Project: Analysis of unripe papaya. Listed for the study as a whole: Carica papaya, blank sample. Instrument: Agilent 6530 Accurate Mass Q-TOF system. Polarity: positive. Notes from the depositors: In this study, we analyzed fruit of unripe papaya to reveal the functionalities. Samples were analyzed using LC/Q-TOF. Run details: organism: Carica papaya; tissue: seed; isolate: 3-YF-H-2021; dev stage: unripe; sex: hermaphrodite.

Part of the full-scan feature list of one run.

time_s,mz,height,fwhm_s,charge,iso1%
1000,152.035,1.4e3,11,-,-
1000,245.183,1.2e3,5,-,-
1001,339.097,2.1e3,5,-,-
1001,158.964,2.7e3,7,-,-
1002,491.343,2.4e3,5,1,37
1002,143.000,2.2e3,33,-,-
1003,182.970,1.3e3,8,-,-
1003,140.951,1.2e3,7,-,-
1005,279.698,1.9e3,5,-,-
1006,248.111,1.5e3,3,-,-
1007,128.024,1.4e3,11,-,-
1007,182.969,1.2e3,2,-,-
1009,256.188,1.2e3,3,-,-
1010,223.986,1.8e3,21,-,-
1011,151.948,1.2e3,28,-,-
1011,182.968,1.4e3,2,-,-
1012,193.140,1.3e3,1,-,-
1012,158.964,3.1e3,51,-,-
1012,158.000,1.4e3,23,-,-
1014,193.142,1.2e3,12,-,-
1018,103.954,1.2e3,8,-,-
1019,152.036,1.2e3,19,-,-
1019,182.969,1.3e3,2,-,-
1019,248.111,1.5e3,4,-,-
1020,112.006,2.2e3,184,-,-
1023,267.177,1.7e3,5,-,-
1023,152.035,1.4e3,3,-,-
1023,246.677,3.7e3,9,-,-
1024,143.000,2.3e3,107,-,-
1026,492.347,3.1e3,6,-,-
1026,254.175,1.8e3,3,-,-
1026,507.335,1.4e3,3,-,-
1027,158.042,1.4e3,2,-,-
1027,134.043,1.3e3,5,-,-
1028,129.020,1.2e3,13,-,-
1028,255.181,3.4e3,9,2,31
1030,152.034,1.3e3,2,-,-
1032,520.329,3.9e3,4,1,29
1032,380.094,1.5e3,7,-,-
1032,398.105,2.1e3,9,-,-
1032,153.032,1.3e3,12,-,-
1033,420.087,1.3e3,8,-,-
1033,237.168,1.3e3,3,-,-
1033,140.953,1.2e3,27,-,-
1034,299.051,2.0e3,2,-,-
1034,299.048,1.9e3,4,-,-
1034,282.202,1.7e3,1,-,-
1034,247.680,1.4e3,3,-,-
1034,246.802,1.4e3,5,-,-
1035,255.680,1.2e3,2,-,-
1035,152.036,1.2e3,6,-,-
1035,254.173,1.4e3,5,-,-
1035,158.002,1.2e3,6,-,-
1035,282.204,1.6e3,3,-,-
1035,492.522,1.5e3,1,-,-
1035,182.969,1.5e3,7,-,-
1035,255.182,1.7e3,3,-,-
1036,434.198,3.0e3,5,1,31
1038,237.170,3.1e3,7,-,-
1039,473.333,2.1e3,6,-,-
1040,294.187,2.1e3,4,-,-
1041,128.022,1.2e3,6,-,-
1041,223.987,2.0e3,29,-,-
1041,152.035,1.3e3,7,-,-
1042,248.188,2.0e3,2,-,-
1043,122.963,1.7e3,85,-,-
1043,158.001,1.3e3,19,-,-
1044,235.144,1.2e3,5,-,-
1045,237.173,1.6e3,2,-,-
1045,267.181,3.1e3,4,1,12
1045,280.189,2.7e3,4,2,53
1045,533.354,1.7e3,2,-,-
1045,559.368,1.5e3,2,-,-
1045,462.269,1.2e3,5,-,-
1048,238.974,3.3e3,3,-,-
1048,537.270,3.7e3,5,-,-
1048,256.188,2.6e3,6,-,-
1048,564.354,2.6e3,5,-,-
1048,477.526,2.6e3,5,-,-
1048,122.095,1.7e3,3,-,-
1048,192.173,1.4e3,6,-,-
1048,380.276,3.1e3,5,1,35
1048,229.174,3.5e3,5,-,-
1048,539.270,2.1e3,5,1,47
1049,146.059,2.5e3,5,-,-
1049,124.110,2.0e3,5,-,-
1049,408.289,1.5e3,4,-,-
1049,198.938,1.2e3,23,-,-
1049,538.275,1.3e3,5,-,-
1050,152.035,1.4e3,19,-,-
1050,229.675,1.3e3,5,-,-
1050,477.599,1.2e3,3,-,-
1050,240.183,2.1e3,2,-,-
1050,129.021,1.2e3,5,-,-
1052,280.190,2.2e3,4,2,35
1053,559.369,1.4e3,5,1,42
1053,280.187,2.4e3,3,-,-
1054,302.158,2.7e3,4,-,-
1054,533.355,1.5e3,3,-,-
1054,267.182,2.3e3,3,-,-
